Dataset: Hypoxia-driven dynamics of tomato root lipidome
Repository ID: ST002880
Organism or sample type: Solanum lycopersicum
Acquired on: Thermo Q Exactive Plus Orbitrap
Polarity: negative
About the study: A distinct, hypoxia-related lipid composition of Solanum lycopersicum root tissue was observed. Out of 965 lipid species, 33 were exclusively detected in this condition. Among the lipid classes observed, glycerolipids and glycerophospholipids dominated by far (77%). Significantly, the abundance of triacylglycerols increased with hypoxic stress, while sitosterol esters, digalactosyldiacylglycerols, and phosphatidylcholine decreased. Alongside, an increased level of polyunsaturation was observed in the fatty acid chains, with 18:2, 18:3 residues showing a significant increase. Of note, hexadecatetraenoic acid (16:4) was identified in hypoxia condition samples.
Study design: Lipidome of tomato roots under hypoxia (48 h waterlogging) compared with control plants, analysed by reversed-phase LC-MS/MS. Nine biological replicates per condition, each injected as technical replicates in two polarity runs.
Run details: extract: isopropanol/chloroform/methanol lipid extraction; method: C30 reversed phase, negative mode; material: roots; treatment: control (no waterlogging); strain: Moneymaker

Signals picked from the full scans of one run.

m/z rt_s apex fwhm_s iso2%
118.9229 362 4.0e5 5 -
101.9323 362 2.3e5 35 -
115.9150 362 6.2e4 14 -
468.1431 362 5.6e4 21 -
144.9164 362 6.2e4 18 -
113.0226 363 1.0e5 3 -
113.0233 366 1.4e5 5 -
384.1611 366 8.3e4 21 -
142.9278 368 3.3e5 3 -
158.9896 369 8.1e4 15 -
112.9805 369 1.2e5 20 -
113.0228 369 1.4e5 5 -
255.2329 370 6.7e4 8 -
113.9875 370 4.8e5 41 -
248.9602 370 1.8e5 6 -
146.9222 370 1.8e5 136 -
342.8549 370 1.6e5 85 -
514.1330 370 1.3e5 10 -
356.1600 370 1.0e5 12 -
398.1614 370 7.4e4 18 -
301.2384 370 5.8e4 10 -
112.9447 372 1.1e5 9 -
113.9248 372 4.0e5 12 -
117.9177 372 2.4e5 6 -
113.0234 372 1.7e5 5 -
112.9803 372 1.5e5 10 -
341.8572 372 1.2e5 75 -
143.0702 372 6.7e4 110 -
115.9151 372 6.2e4 7 -
112.9874 373 1.0e5 21 -
112.9460 373 1.1e5 3 -
115.9152 374 6.6e4 9 -
130.9277 374 1.6e5 25 -
113.0228 374 1.4e5 8 -
144.9162 375 6.8e4 6 -
100.9245 377 2.7e5 20 -
117.9177 378 2.6e5 7 -
115.9593 378 6.3e4 12 -
144.9781 378 5.6e4 12 -
144.9173 378 6.5e4 4 -
131.9143 379 2.4e5 14 -
144.9165 379 6.9e4 10 -
115.9153 379 6.6e4 12 -
499.3641 379 5.5e4 24 -
118.9228 379 4.7e5 12 -
117.9177 380 2.5e5 13 -
100.9245 380 2.5e5 5 -
117.9349 381 4.8e5 34 -
142.9278 381 4.6e5 13 -
115.9605 381 5.5e4 3 -
113.0238 381 6.8e4 3 -
115.8790 382 5.7e4 19 -
113.0227 383 1.2e5 8 -
118.9228 383 4.5e5 2 -
113.9248 383 4.4e5 19 -
332.8265 383 6.5e4 41 -
148.9379 383 5.8e4 66 -
112.9802 384 1.0e5 15 -
112.9808 385 9.5e4 8 -
596.3934 385 8.2e4 12 -
144.9166 385 5.7e4 9 -
381.1738 386 2.3e5 10 -
410.1766 387 8.0e4 9 -
112.9450 388 9.1e4 7 -
540.1486 388 6.3e4 9 -
142.9278 388 4.5e5 5 -
134.8936 388 3.1e5 4 -
100.9245 390 2.3e5 6 -
115.9152 390 6.0e4 18 -
144.9166 391 5.8e4 11 -
142.9278 391 4.7e5 17 -
113.0233 391 9.7e4 3 -
117.9177 393 3.0e5 19 -
163.8963 393 8.8e4 16 -
113.0236 394 6.4e4 2 -
100.9245 395 2.6e5 4 -
131.9143 395 2.4e5 19 -
112.9454 395 8.1e4 8 -
179.8914 395 6.5e4 23 -
115.8787 395 5.9e4 7 -
144.8654 395 5.8e4 7 -
173.9252 396 3.5e5 19 -
257.9084 396 2.2e5 20 -
117.9349 397 4.8e5 6 -
113.9248 397 4.4e5 9 -
134.8933 397 3.4e5 18 -
508.3406 397 3.4e5 10 5
112.9800 397 8.8e4 6 -
213.9180 397 7.7e4 14 -
144.9166 397 7.3e4 16 -
566.3462 398 7.3e4 10 -
144.9170 398 5.8e4 16 -
113.0228 399 9.7e4 4 -
115.9593 399 5.7e4 4 -
241.9133 400 5.6e4 16 -
100.9245 401 2.5e5 4 -
113.0225 402 1.0e5 2 -
112.9800 404 1.0e5 7 -
112.9456 404 9.4e4 6 -
113.0223 404 1.1e5 2 -
134.9205 405 9.6e4 47 -
131.9143 405 2.3e5 8 -
113.0235 406 1.0e5 2 -
134.8934 407 3.3e5 4 -
160.9782 407 6.2e4 12 -
142.9281 407 3.5e5 3 -
112.9802 408 1.0e5 7 -
112.9449 409 9.2e4 5 -
113.9248 410 4.3e5 8 -
134.8935 410 2.8e5 3 -
121.0281 410 1.2e5 3 -
100.9245 410 2.5e5 10 -
115.9153 410 6.3e4 12 -
144.9166 410 6.1e4 11 -
115.8785 410 5.7e4 9 -
113.0226 411 1.1e5 5 -
112.9459 412 9.9e4 3 -
121.0281 413 1.3e5 5 -
112.9805 413 1.1e5 8 -
113.0231 414 1.3e5 6 -
117.9349 416 4.6e5 16 -
130.9277 417 1.6e5 43 -
309.2072 417 1.2e5 8 -
115.9152 417 6.2e4 22 -
117.9177 417 2.4e5 12 -
414.1716 417 2.2e5 17 -
112.9800 417 1.2e5 8 -
112.9455 417 1.1e5 8 -
369.1737 417 8.9e4 17 -
158.9897 417 8.1e4 65 -
113.9248 418 4.0e5 6 -
113.9875 419 3.9e5 50 -
160.9782 419 8.5e4 15 -
130.9277 421 1.5e5 2 -
131.9143 422 2.5e5 14 -
144.9165 422 6.7e4 12 -
115.8790 423 5.7e4 10 -
117.9349 425 4.4e5 11 -
131.9144 425 2.2e5 4 -
149.9357 426 5.0e5 20 -
142.9278 426 4.3e5 9 -
113.0232 426 1.2e5 3 -
112.9803 426 8.9e4 5 -
112.9459 427 7.8e4 6 -
134.8936 428 2.9e5 3 -
130.9277 429 1.6e5 7 -
100.9245 429 2.7e5 7 -
117.9177 429 2.5e5 14 -
112.9802 429 9.3e4 10 -
112.9447 429 8.6e4 9 -
134.9205 429 8.5e4 9 -
131.9144 430 2.3e5 11 -
148.9177 430 8.9e4 157 -
605.4061 430 3.0e5 7 8
561.3795 431 1.6e5 9 10
100.9245 432 2.1e5 3 -
113.0228 434 1.1e5 8 -
134.8933 435 3.4e5 7 -
142.9278 437 4.4e5 10 -
121.0281 437 1.2e5 11 -
112.9802 437 9.6e4 9 -
113.0233 438 1.1e5 4 -
100.9245 438 2.6e5 6 -
115.9151 439 6.4e4 18 -
112.9458 439 8.0e4 3 -
149.9357 440 4.5e5 9 -
117.9177 440 2.6e5 4 -
130.9277 440 1.6e5 11 -
121.0281 440 1.4e5 3 -
159.8928 440 7.4e4 54 -
160.8916 440 6.7e4 28 -
605.4060 442 2.5e5 20 -
121.0281 442 1.5e5 13 -
113.0228 442 1.1e5 5 -
115.9592 442 7.0e4 9 -
144.9780 442 6.4e4 9 -
142.9278 443 4.9e5 8 -
100.9245 443 3.0e5 12 -
134.9205 443 1.1e5 24 -
112.9802 443 9.7e4 9 -
144.9165 443 7.2e4 38 -
115.9150 443 6.7e4 7 -
156.8938 443 6.2e4 70 -
134.8934 444 3.6e5 8 -
144.9174 444 7.1e4 15 -
112.9804 445 1.0e5 14 -
100.9446 445 5.9e4 49 -
142.9278 447 4.6e5 3 -
131.9144 448 2.5e5 10 -
134.8934 449 3.8e5 6 -
130.9277 449 1.6e5 34 -
112.9453 449 8.9e4 4 -
163.8963 449 8.6e4 29 -
118.9351 449 7.8e4 101 -
115.8787 449 6.5e4 10 -
144.8653 449 6.1e4 24 -
149.9357 450 4.2e5 13 -
101.9323 450 2.8e5 107 -
610.4089 450 8.2e4 11 -
114.9327 450 2.5e5 72 -
101.9227 450 8.7e4 87 -
144.9795 450 5.6e4 10 -
113.0239 452 6.9e4 2 -
100.9245 453 2.8e5 2 -
113.0227 454 1.2e5 5 -
115.9152 454 7.3e4 20 -
115.9603 454 6.4e4 11 -
117.9238 454 9.7e4 101 -
606.4094 454 9.5e4 19 -
112.9459 454 8.1e4 3 -
144.9164 454 7.6e4 18 -
114.9327 455 2.5e5 55 -
113.9248 455 4.6e5 10 -
117.9177 455 3.0e5 60 -
131.9144 455 3.0e5 14 -
121.0281 456 1.3e5 16 -
112.9805 456 9.2e4 11 -
100.9245 458 2.9e5 6 -
113.9248 458 4.5e5 9 -
115.8792 458 6.3e4 3 -
206.8826 461 7.3e4 66 -
112.9463 461 7.2e4 4 -
113.0240 461 6.9e4 5 -
142.9278 461 4.9e5 8 -
149.9357 461 4.3e5 9 -
580.3620 461 4.0e5 9 -
112.9808 461 1.1e5 7 -
144.9174 461 7.1e4 11 -
160.8916 461 6.9e4 18 -
112.9802 462 1.0e5 12 -
522.3564 463 3.2e5 8 -
162.8924 463 1.0e5 79 -
144.9167 464 5.7e4 8 -
115.8781 465 6.0e4 6 -
113.9248 465 4.4e5 10 -
449.3637 465 7.1e4 10 -
147.9200 466 8.8e4 69 -
115.9592 466 6.5e4 7 -
115.9152 466 6.4e4 12 -
134.8934 468 3.3e5 10 -
734.4771 468 8.7e4 6 -
113.0237 468 7.6e4 3 -
112.9803 468 9.1e4 5 -
112.9459 468 7.9e4 3 -
142.9278 470 4.1e5 7 -
100.9245 470 2.2e5 4 -
213.9101 472 1.2e5 126 -
112.9802 472 9.8e4 10 -
144.9165 472 6.1e4 17 -
160.8916 472 5.7e4 11 -
840.5398 472 7.1e4 22 -
131.9144 472 2.1e5 11 -
112.9452 472 9.5e4 10 -
149.9357 473 4.2e5 7 -
100.9245 473 2.3e5 6 -
113.0232 475 1.2e5 5 -
134.8934 476 3.6e5 9 -
598.3938 476 1.4e5 6 -
530.4063 477 1.8e5 7 -
112.9804 477 1.0e5 12 -
327.2905 477 9.7e4 9 -
644.3838 477 9.4e4 8 -
144.9173 477 6.8e4 6 -
113.9248 480 4.4e5 11 -
160.8916 480 6.4e4 12 -
149.9357 480 4.7e5 17 -
100.9245 480 2.7e5 11 -
130.9277 480 1.6e5 17 -
210.9159 480 8.3e4 128 -
158.9898 480 7.0e4 19 -
669.4585 482 6.5e4 5 -
142.9278 482 4.4e5 4 -
101.9227 484 8.0e4 29 -
144.9165 484 6.5e4 20 -
115.9151 485 6.2e4 5 -
142.9278 485 3.6e5 2 -
112.9803 485 1.2e5 10 -
112.9806 487 1.5e5 10 -
113.0237 487 1.3e5 8 -
399.3479 488 8.2e4 9 -
113.9875 489 4.8e5 23 -
428.1870 489 3.6e5 13 -
383.1895 489 1.8e5 13 -
112.9895 489 7.9e4 18 -
158.9674 489 6.0e4 6 -
115.9152 489 5.6e4 18 -
112.9802 490 1.8e5 8 -
100.9245 492 2.1e5 6 -
113.0229 492 1.7e5 2 -
112.9883 492 1.6e5 147 -
158.9897 492 9.8e4 12 -
112.9803 496 1.6e5 10 -
248.9602 496 1.6e5 13 -
593.4059 497 1.6e5 6 -
112.9445 497 1.2e5 2 -
953.5478 497 5.8e4 7 -
113.9875 498 4.6e5 9 -
112.9804 498 1.3e5 8 -
271.0160 498 6.7e4 14 -
156.9799 498 4.1e5 28 -
112.9458 498 1.5e5 4 -
160.9782 498 9.3e4 53 -
158.9677 498 5.5e4 9 -
113.0237 499 1.2e5 5 -
112.9447 502 9.1e4 1 -
149.9357 502 4.2e5 9 -
158.9896 502 8.2e4 5 -
121.0281 503 1.6e5 38 -
112.9451 503 1.2e5 4 -
113.9248 504 2.7e5 3 -
112.9800 504 1.1e5 4 -
113.0227 504 1.3e5 2 -
117.9177 506 1.8e5 9 -
113.0235 506 1.3e5 2 -
113.9875 506 3.7e5 5 -
113.9248 506 2.8e5 3 -
112.9801 507 1.2e5 7 -
113.0226 508 1.4e5 3 -
624.4246 508 2.9e5 19 9
116.9196 509 4.5e5 2 -
112.9799 510 9.9e4 1 -
619.4215 512 2.7e5 19 -
146.9222 512 1.3e5 82 -
399.3478 513 6.3e4 12 -
149.9357 514 3.8e5 18 -
113.9248 514 2.7e5 4 -
117.9177 515 2.3e5 7 -
100.9245 515 2.1e5 19 -
112.9459 515 1.4e5 6 -
130.9277 516 1.5e5 47 -
115.9151 516 5.9e4 17 -
837.4827 517 3.0e5 5 17
113.0232 517 1.8e5 7 -
113.9875 518 4.9e5 15 -
156.9799 518 4.0e5 49 -
113.9248 518 4.0e5 9 -
142.9278 518 3.7e5 6 -
118.9228 518 3.7e5 9 -
100.9245 518 2.2e5 4 -
303.8984 518 1.8e5 28 -
158.9897 518 8.7e4 16 -
160.8915 518 6.7e4 18 -
159.8928 518 5.8e4 32 -
115.9597 518 5.8e4 11 -
258.9007 518 4.3e5 30 -
134.8936 518 2.7e5 3 -
200.8581 518 1.6e5 30 -
101.9227 518 6.8e4 46 -
853.4873 519 4.6e5 6 19
173.9252 520 2.3e5 52 -
112.9800 520 1.5e5 14 -
115.9152 520 5.8e4 15 -
113.0220 521 7.8e4 5 -
595.3811 521 7.6e4 11 -
259.9006 522 1.1e5 29 -
142.9278 522 3.8e5 6 -
594.3777 523 2.1e5 13 -
112.9447 523 1.2e5 5 -
112.9460 524 1.6e5 9 -
113.9248 526 3.7e5 11 -
145.0494 526 3.5e5 37 -
134.8933 526 3.4e5 11 -
173.0809 526 3.0e5 5 -
100.9245 526 2.3e5 14 -
159.0652 526 1.9e5 5 -
131.0337 526 1.8e5 9 -
112.9803 526 1.6e5 14 -
128.0340 526 1.3e5 7 -
633.4373 526 8.5e4 12 -
116.0339 526 7.3e4 7 -
134.0459 526 7.1e4 5 -
157.0495 526 6.9e4 94 -
279.0721 526 6.8e4 8 -
171.9459 526 6.0e4 29 -
142.9278 527 3.6e5 6 -
342.8549 528 7.4e4 30 -
206.9721 528 6.7e4 31 -
236.0826 528 5.6e4 38 -
160.9344 529 8.5e4 28 -
199.8503 530 1.3e5 27 -
257.9084 531 1.3e5 27 -
142.9278 532 3.5e5 3 -
608.3935 533 5.5e4 8 -
112.9803 533 1.4e5 10 -
213.9101 533 1.0e5 31 -
147.9200 533 8.6e4 99 -
160.8915 533 6.3e4 4 -
210.9158 533 6.0e4 32 -
142.9278 536 3.7e5 7 -
112.9452 536 1.5e5 5 -
131.0337 536 1.0e5 187 -
336.8555 536 5.7e4 29 -
118.9228 536 3.4e5 6 -
112.9809 536 1.6e5 14 -
113.0227 537 1.6e5 2 -
341.3060 537 7.9e4 8 -
113.0237 538 1.3e5 3 -
608.4251 538 6.5e4 7 -
149.9357 539 3.9e5 9 -
162.0186 539 6.3e4 187 -
